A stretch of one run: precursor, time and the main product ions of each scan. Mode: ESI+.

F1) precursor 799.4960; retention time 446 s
abundant (> 20 %): m/z 244.124; 269.035; 293.167; 311.256; 313.148; 329.146; 377.219; 424.215; 433.031; 619.068; 619.518; 643.013; 683.867; 714.350; 734.513; 741.125; 755.496; 762.563; 764.234; 780.372; 782.432; 793.640

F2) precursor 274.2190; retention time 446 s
abundant (> 20 %): m/z 81.075; 95.083; 105.069; 143.093; 145.093; 155.083; 157.098; 163.115; 173.100; 178.051; 188.147; 202.158; 230.103; 230.254; 231.196; 232.165; 234.194; 244.208; 249.058; 258.220; 259.142; 259.242

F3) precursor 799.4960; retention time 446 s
abundant (> 20 %): m/z 799.507
less abundant (5–20 %): m/z 512.167
low abundance (≤ 5 %): m/z 161.129; 331.158; 381.123; 472.286; 515.261; 562.339; 577.691; 646.307; 652.201; 682.180; 708.431; 713.646; 735.953; 743.267; 743.317; 756.366; 761.148; 782.356; 782.393; 791.898

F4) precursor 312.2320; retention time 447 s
abundant (> 20 %): m/z 131.092; 175.980; 185.110; 197.094; 210.122; 212.130; 213.132; 220.953; 295.161; 295.173; 295.186
less abundant (5–20 %): m/z 129.078; 133.068; 146.017; 154.987; 157.104; 189.002; 199.121; 209.101; 212.083; 215.099; 260.984

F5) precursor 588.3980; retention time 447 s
abundant (> 20 %): m/z 147.106; 175.132; 175.142; 189.057; 229.125; 262.109; 265.106; 299.137; 360.131; 399.181; 403.107; 418.718; 427.024; 459.318; 496.810; 506.204; 538.291; 541.321; 547.083; 568.227; 570.307; 572.420

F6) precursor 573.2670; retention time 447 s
abundant (> 20 %): m/z 199.075; 207.142; 247.946; 275.205; 322.257; 353.003; 411.026; 411.044; 411.053; 419.225; 458.177; 463.280; 465.770; 469.086; 470.101; 492.989; 527.121; 532.008; 555.272; 556.411; 565.299; 573.272

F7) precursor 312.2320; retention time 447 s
abundant (> 20 %): m/z 295.171
less abundant (5–20 %): m/z 149.027; 199.075; 210.122; 215.109; 225.080
low abundance (≤ 5 %): m/z 127.116; 139.987; 143.088; 185.096; 187.110; 188.997; 189.004; 197.094; 199.111; 208.995; 209.111; 209.128; 237.114; 267.171; 282.241; 295.241

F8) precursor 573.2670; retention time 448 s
abundant (> 20 %): m/z 80.976; 105.068; 119.087; 133.089; 138.128; 190.080; 225.116; 282.254; 314.128; 353.001; 411.046; 412.053; 421.195; 469.075; 469.092; 527.123; 532.378; 533.152; 537.219; 555.234; 555.467
less abundant (5–20 %): m/z 309.279

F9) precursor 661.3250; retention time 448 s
abundant (> 20 %): m/z 130.040; 157.049; 174.026; 174.040; 207.063; 207.072; 215.091; 265.108; 265.116
less abundant (5–20 %): m/z 130.033; 130.048; 135.098; 195.075; 208.943; 335.118; 376.041; 421.169; 439.091; 471.155; 471.174; 537.138; 623.753

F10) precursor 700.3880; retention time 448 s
abundant (> 20 %): m/z 127.073; 205.055; 239.158; 277.239; 357.180; 357.199; 364.068; 402.162; 432.256; 434.896; 469.078; 469.110; 493.249; 501.755; 526.127; 527.144; 574.831; 575.797; 580.346; 613.070; 665.329; 700.385

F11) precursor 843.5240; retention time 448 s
abundant (> 20 %): m/z 843.526
less abundant (5–20 %): m/z 287.159; 511.163; 512.163; 525.808
low abundance (≤ 5 %): m/z 315.149; 356.193; 486.582; 511.143; 531.364; 534.279; 588.319; 610.303; 646.175; 673.029; 716.171; 744.335; 751.834; 759.265; 779.395; 839.757; 841.569

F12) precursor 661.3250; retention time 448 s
abundant (> 20 %): m/z 149.022; 174.026; 174.037; 207.072; 215.090; 265.109; 421.153; 471.167; 513.341; 559.753; 608.286; 625.334
less abundant (5–20 %): m/z 130.043; 247.101; 260.055; 303.138; 421.170; 421.211; 430.219; 445.221; 449.190; 581.036

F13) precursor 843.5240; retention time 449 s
abundant (> 20 %): m/z 511.165; 843.523
less abundant (5–20 %): m/z 282.286; 307.157; 309.088; 355.166; 471.170; 542.085; 569.285; 665.135; 669.341; 736.331; 809.447; 819.355; 829.968
low abundance (≤ 5 %): m/z 133.091; 308.188; 344.146; 421.429; 510.836; 727.233; 829.725

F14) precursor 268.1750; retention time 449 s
abundant (> 20 %): m/z 107.085; 159.087; 184.118; 196.112; 210.124; 211.134; 212.145; 238.158; 239.080; 239.173; 245.182; 248.148; 250.165
less abundant (5–20 %): m/z 105.068; 122.041; 161.135; 169.091; 173.140; 224.146; 226.168; 251.163; 253.178

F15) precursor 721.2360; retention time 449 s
abundant (> 20 %): m/z 133.086; 207.065; 239.108; 336.146; 338.667; 347.164; 431.202; 457.677; 472.295; 523.119; 545.778; 562.855; 564.091; 567.102; 577.216; 578.709; 603.297; 606.785; 645.989; 675.339; 681.296; 681.433

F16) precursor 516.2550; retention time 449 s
abundant (> 20 %): m/z 171.007; 242.134; 264.166; 265.114; 287.107; 304.752; 306.106; 324.145; 356.234; 364.263; 369.235; 388.186; 396.091; 397.125; 399.169; 435.118; 453.261; 454.306; 455.246; 487.234; 487.261; 498.370

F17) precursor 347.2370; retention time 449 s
abundant (> 20 %): m/z 95.087; 139.995; 140.152; 158.047; 161.060; 165.102; 175.120; 187.094; 231.086; 255.215; 283.212; 287.140; 307.183; 312.247; 329.261; 330.252; 330.322
less abundant (5–20 %): m/z 81.069; 110.062; 149.023; 205.053; 300.011

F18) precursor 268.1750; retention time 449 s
abundant (> 20 %): m/z 91.065; 109.095; 131.082; 180.083; 182.100; 184.117; 185.126; 196.099; 196.112; 197.133; 206.096; 210.127; 210.136; 211.131; 212.142; 213.134; 221.128; 224.143; 239.167; 240.174; 250.158; 253.098

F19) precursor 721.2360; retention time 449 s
abundant (> 20 %): m/z 83.091; 175.037; 200.101; 229.049; 311.135; 353.109; 365.124; 415.307; 447.060; 547.208; 571.209; 596.539; 599.067; 599.338; 604.643; 634.121; 653.322; 675.808; 699.353; 703.396; 704.458; 705.368

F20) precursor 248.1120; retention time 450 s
abundant (> 20 %): m/z 119.088; 124.088; 126.047; 127.050; 133.992; 145.088; 159.029; 167.043; 167.100; 169.074; 174.055; 189.070; 189.168; 201.073; 203.087; 216.093; 218.103; 231.106; 232.114; 233.125; 233.134; 233.166

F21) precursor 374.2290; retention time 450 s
abundant (> 20 %): m/z 67.051; 95.983; 107.049; 109.112; 112.113; 144.057; 145.026; 151.117; 171.080; 177.161; 187.088; 190.052; 196.949; 201.093; 205.016; 219.096; 221.025; 282.147; 292.174; 301.752; 331.781; 338.217

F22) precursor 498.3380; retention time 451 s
abundant (> 20 %): m/z 115.077; 117.092; 123.957; 133.087; 149.025; 151.099; 171.121; 211.102; 219.106; 221.128; 265.121; 267.151; 274.240; 308.083; 311.155; 347.257; 375.191; 441.207; 446.309; 454.722; 458.267; 480.392

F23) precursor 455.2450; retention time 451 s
abundant (> 20 %): m/z 112.120; 152.111; 196.177; 227.147; 244.190; 249.169; 277.109; 314.108; 339.141; 370.756; 379.212; 381.051; 391.278; 406.172; 437.286
less abundant (5–20 %): m/z 95.084; 116.111; 167.139; 210.818; 247.106; 331.205; 395.224

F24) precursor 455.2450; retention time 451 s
abundant (> 20 %): m/z 85.047; 125.020; 142.122; 149.022; 176.069; 212.047; 219.115; 225.167; 229.107; 238.123; 242.087; 243.099; 258.079; 272.185; 277.186; 286.204; 295.166; 351.084; 364.285; 401.286; 419.258; 423.295

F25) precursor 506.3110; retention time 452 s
abundant (> 20 %): m/z 83.084; 128.067; 149.018; 169.050; 189.069; 220.082; 265.102; 265.113; 285.212; 287.107; 305.103; 305.123; 343.133; 344.148; 345.213; 383.818; 407.178; 408.379; 424.942; 449.127; 465.147; 506.306

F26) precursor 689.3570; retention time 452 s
abundant (> 20 %): m/z 215.112; 251.085; 280.985; 303.088; 348.810; 457.166; 479.142; 515.263; 542.224; 552.806; 559.117; 564.402; 593.696; 604.258; 612.796; 615.832; 619.193; 621.779; 641.364; 644.955; 648.356; 653.293

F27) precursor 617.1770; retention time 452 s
abundant (> 20 %): m/z 205.128; 207.066; 347.161; 367.197; 371.156; 371.265; 399.167; 401.790; 404.107; 411.152; 427.930; 453.119; 470.302; 471.258; 499.260; 521.140; 537.128; 571.157; 599.284; 599.830; 600.686; 609.335

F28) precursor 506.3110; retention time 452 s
abundant (> 20 %): m/z 93.994; 145.103; 179.040; 207.061; 207.076; 265.108; 328.282; 379.140; 406.191; 420.182; 427.293; 465.361; 467.168; 477.228
less abundant (5–20 %): m/z 210.030; 211.140; 219.180; 283.098; 316.110; 337.094; 396.003; 463.272

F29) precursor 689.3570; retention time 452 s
abundant (> 20 %): m/z 233.116; 237.077; 251.101; 265.102; 282.296; 339.143; 365.168; 401.129; 403.201; 413.125; 445.034; 455.072; 462.798; 485.045; 497.176; 508.039; 553.687; 566.696; 579.344; 604.327; 654.267; 672.423

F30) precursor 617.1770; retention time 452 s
abundant (> 20 %): m/z 100.116; 113.100; 133.085; 207.068; 217.143; 265.110; 293.011; 371.168; 376.245; 402.086; 403.108; 470.370; 472.333; 513.243; 537.139; 545.191; 555.950; 573.331; 588.311; 599.317; 600.201; 617.179

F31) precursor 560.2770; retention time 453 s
abundant (> 20 %): m/z 217.175; 369.273; 525.293; 531.270; 551.292; 560.277
less abundant (5–20 %): m/z 130.055; 226.034; 246.131; 253.078; 260.122; 293.147; 298.112; 299.241; 329.126; 339.167; 390.198; 404.401; 413.215; 418.194; 461.211; 485.197

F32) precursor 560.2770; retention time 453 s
abundant (> 20 %): m/z 89.057; 133.087; 144.083; 239.150; 265.117; 328.150; 339.138; 381.130; 387.236; 393.112; 413.114; 461.137; 466.271; 468.175; 479.764; 501.293; 519.233; 523.482; 525.341; 531.275; 545.228; 551.285

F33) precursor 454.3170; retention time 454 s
abundant (> 20 %): m/z 108.098; 128.069; 129.084; 135.082; 185.124; 257.273; 263.129; 283.178; 288.214; 303.248; 333.108; 335.043; 336.250; 336.262; 352.084; 354.261; 361.657; 372.268; 377.306; 413.254; 419.242; 454.313

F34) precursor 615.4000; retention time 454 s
abundant (> 20 %): m/z 99.039; 117.089; 117.097; 124.079; 147.100; 211.152; 305.154; 338.242; 405.134; 413.146; 416.241; 425.168; 444.162; 454.208; 540.308; 558.110; 565.190; 569.211; 570.219; 595.972; 597.265; 598.260

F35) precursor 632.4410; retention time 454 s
abundant (> 20 %): m/z 117.085; 117.093; 133.088; 175.133; 409.757; 465.136; 632.439
less abundant (5–20 %): m/z 139.120; 162.054; 197.137; 233.165; 255.128; 278.068; 291.211; 387.119; 423.246; 464.234; 492.576; 513.755; 531.263; 552.730; 614.232

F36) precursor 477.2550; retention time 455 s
abundant (> 20 %): m/z 329.133
less abundant (5–20 %): m/z 161.129; 166.964; 186.114; 263.987; 265.116; 288.122; 289.144; 295.064; 305.214; 321.190; 330.133; 349.178; 370.994; 377.134; 395.123; 418.251; 420.236; 436.218; 437.156; 461.274; 464.238

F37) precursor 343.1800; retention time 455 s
abundant (> 20 %): m/z 69.068; 95.086; 107.091; 113.008; 123.042; 125.091; 131.058; 147.043; 149.028; 151.119; 163.113; 173.070; 200.983; 216.134; 239.147; 245.107; 251.190; 261.084; 262.167; 269.163; 285.150; 329.094

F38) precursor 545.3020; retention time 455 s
abundant (> 20 %): m/z 426.265; 427.273
less abundant (5–20 %): m/z 276.133; 302.193; 317.135; 322.216; 368.249; 372.239; 427.256; 474.177; 505.257; 527.265; 527.317; 528.240; 529.289
low abundance (≤ 5 %): m/z 163.124; 207.065; 254.181; 361.213; 413.169; 457.222; 505.075

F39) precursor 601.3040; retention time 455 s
abundant (> 20 %): m/z 89.057; 149.028; 252.145; 261.160; 265.106; 306.144; 371.232; 395.073; 412.198; 413.125; 418.353; 452.746; 453.117; 453.747; 489.210; 538.208; 560.298; 561.279; 572.294; 578.778; 592.192; 601.296

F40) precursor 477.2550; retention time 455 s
abundant (> 20 %): m/z 329.141; 477.250
less abundant (5–20 %): m/z 110.063; 265.211; 296.067; 330.140; 339.226; 353.213; 377.714; 378.287; 379.313; 407.731; 437.211; 441.747; 459.218
low abundance (≤ 5 %): m/z 89.064; 108.082; 153.048; 189.014; 216.071; 396.156; 413.176

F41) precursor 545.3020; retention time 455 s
abundant (> 20 %): m/z 426.255; 426.272; 427.269; 428.272; 482.105; 484.278; 527.293; 527.328; 529.156
less abundant (5–20 %): m/z 181.065; 207.067; 283.050; 301.224; 318.212; 344.189; 347.241; 383.230; 423.036; 435.216; 445.318; 527.343; 529.231

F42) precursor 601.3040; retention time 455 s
abundant (> 20 %): m/z 89.062; 145.109; 189.137; 193.089; 255.131; 379.131; 399.730; 409.173; 418.756; 420.300; 425.740; 445.118; 445.236; 453.114; 464.179; 464.258; 485.027; 521.173; 553.895; 572.318; 582.251; 593.358

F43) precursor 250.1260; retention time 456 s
abundant (> 20 %): m/z 105.072; 208.113; 221.120; 234.126; 235.131; 235.141; 235.156
less abundant (5–20 %): m/z 131.055; 133.100; 149.915; 167.957; 168.953; 181.103; 191.015; 192.979; 204.093; 207.110; 209.114; 218.104; 221.138; 222.121; 234.145

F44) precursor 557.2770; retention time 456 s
abundant (> 20 %): m/z 100.954; 114.074; 117.075; 179.081; 180.110; 215.137; 217.129; 225.120; 253.213; 261.116; 265.112; 279.154; 283.135; 322.193; 412.044; 417.195; 418.108; 443.226; 443.736; 469.356; 470.079; 539.241

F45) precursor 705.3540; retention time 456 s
abundant (> 20 %): m/z 171.069; 190.062; 220.098; 226.111; 314.187; 343.171; 369.021; 465.284; 509.356; 532.795; 534.323; 555.220; 583.657; 588.365; 602.182; 610.740; 623.313; 623.854; 644.457; 647.191; 688.287; 689.434

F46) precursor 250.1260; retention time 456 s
abundant (> 20 %): m/z 208.115; 209.133; 221.122; 234.129; 235.141
less abundant (5–20 %): m/z 55.054; 79.052; 115.059; 121.000; 123.084; 128.067; 163.110; 167.080; 174.068; 176.066; 220.112; 221.132; 222.124; 234.116; 234.138; 235.130; 235.151

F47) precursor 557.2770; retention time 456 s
abundant (> 20 %): m/z 557.275
less abundant (5–20 %): m/z 153.098; 215.110; 257.123; 269.101; 286.256; 305.173; 319.180; 363.198; 395.081; 436.711; 438.202; 485.208; 495.674; 513.244; 519.785; 520.907; 528.277; 529.793; 540.271; 548.280; 548.789

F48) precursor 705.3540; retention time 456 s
abundant (> 20 %): m/z 89.065; 266.119; 283.074; 346.192; 377.794; 438.198; 481.118; 481.714; 505.175; 519.114; 526.251; 527.898; 554.359; 591.788; 596.316; 628.280; 646.370; 656.182; 660.217; 665.776; 671.043; 682.817

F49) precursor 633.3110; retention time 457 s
abundant (> 20 %): m/z 107.050; 157.125; 196.135; 223.061; 256.983; 291.127; 325.128; 370.854; 433.112; 472.866; 505.274; 540.138; 555.392; 556.116; 574.711; 575.319; 589.416; 593.192; 604.316; 607.299; 610.785; 610.991

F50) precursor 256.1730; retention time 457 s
abundant (> 20 %): m/z 80.058; 155.085; 171.107; 171.124; 174.090; 179.094; 180.097; 185.117; 185.129; 186.120; 198.124; 199.137; 204.097; 212.149; 214.095; 226.176; 238.153; 241.086; 242.110
less abundant (5–20 %): m/z 69.072; 187.136; 198.140

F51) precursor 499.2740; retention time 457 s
abundant (> 20 %): m/z 95.089; 135.122; 140.064; 141.077; 144.079; 157.086; 164.122; 171.064; 197.110; 228.133; 254.091; 297.156; 299.209; 312.124; 337.080; 345.122; 373.102; 381.128; 424.112; 463.283; 481.366; 482.254

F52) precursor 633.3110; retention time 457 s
abundant (> 20 %): m/z 109.036; 117.097; 176.140; 248.111; 251.098; 265.109; 281.058; 312.058; 343.131; 378.265; 381.090; 395.171; 440.236; 452.467; 509.380; 535.289; 550.983; 561.186; 597.365; 603.365; 615.385; 616.263

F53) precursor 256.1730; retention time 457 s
abundant (> 20 %): m/z 91.056; 185.121; 199.134
less abundant (5–20 %): m/z 115.053; 143.020; 145.109; 169.101; 171.116; 183.081; 184.113; 184.127; 186.122; 194.063; 197.138; 211.053; 211.085; 211.116; 214.222; 228.092; 239.100; 241.093; 242.110

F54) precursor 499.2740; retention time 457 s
abundant (> 20 %): m/z 89.061; 121.098; 140.070; 175.073; 180.139; 189.062; 193.084; 208.073; 261.189; 271.077; 281.041; 294.110; 313.146; 348.957; 362.214; 396.973; 407.265; 415.084; 442.256; 454.305; 463.157; 481.247

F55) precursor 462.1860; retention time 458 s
abundant (> 20 %): m/z 156.066; 243.147; 398.196; 444.203
less abundant (5–20 %): m/z 157.070; 157.082; 158.082; 213.116; 238.146; 254.108; 267.127; 292.129; 351.285; 360.279; 370.203; 380.217; 388.209; 398.210; 417.216; 426.188; 444.290; 445.209

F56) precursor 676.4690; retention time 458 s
abundant (> 20 %): m/z 104.076; 117.087; 117.095; 157.127; 175.134; 233.179; 239.190; 267.141; 351.247; 367.189; 375.301; 428.164; 511.123; 521.421; 526.320; 555.105; 586.639; 596.260; 640.796; 659.275
less abundant (5–20 %): m/z 207.188; 555.119

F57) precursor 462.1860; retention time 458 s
abundant (> 20 %): m/z 243.144; 444.204; 445.206
less abundant (5–20 %): m/z 105.069; 121.105; 152.056; 158.087; 218.096; 227.144; 235.093; 235.107; 238.072; 250.183; 255.172; 271.160; 359.118; 387.207; 388.220; 398.197; 398.221; 416.210; 427.191

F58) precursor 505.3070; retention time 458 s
abundant (> 20 %): m/z 138.062; 143.090; 144.104; 163.114; 179.036; 194.159; 227.093; 241.082; 247.063; 266.113; 279.017; 287.079; 304.226; 311.282; 319.742; 352.201; 354.214; 365.087; 389.323; 444.184; 475.208; 483.210

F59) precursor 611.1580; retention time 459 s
abundant (> 20 %): m/z 265.111; 355.084; 423.195; 437.217; 453.105; 453.115; 465.197; 471.177; 472.163; 479.186
less abundant (5–20 %): m/z 145.049; 211.100; 231.059; 321.260; 395.126; 405.119; 453.134; 512.152; 571.332; 576.302; 583.309; 594.289

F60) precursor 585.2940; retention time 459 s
abundant (> 20 %): m/z 179.096; 229.053; 248.060; 309.202; 333.180; 401.824; 446.252; 448.288; 483.572; 485.055; 494.738; 499.024; 510.200; 511.284; 529.201; 545.017; 545.148; 545.197; 545.296; 554.297; 568.371; 576.779

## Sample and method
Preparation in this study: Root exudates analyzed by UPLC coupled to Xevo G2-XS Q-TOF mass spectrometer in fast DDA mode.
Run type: pooled QC
Data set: CoverCrop RootExudates LCMS/MS DDA
Keywords: cover crops
Repository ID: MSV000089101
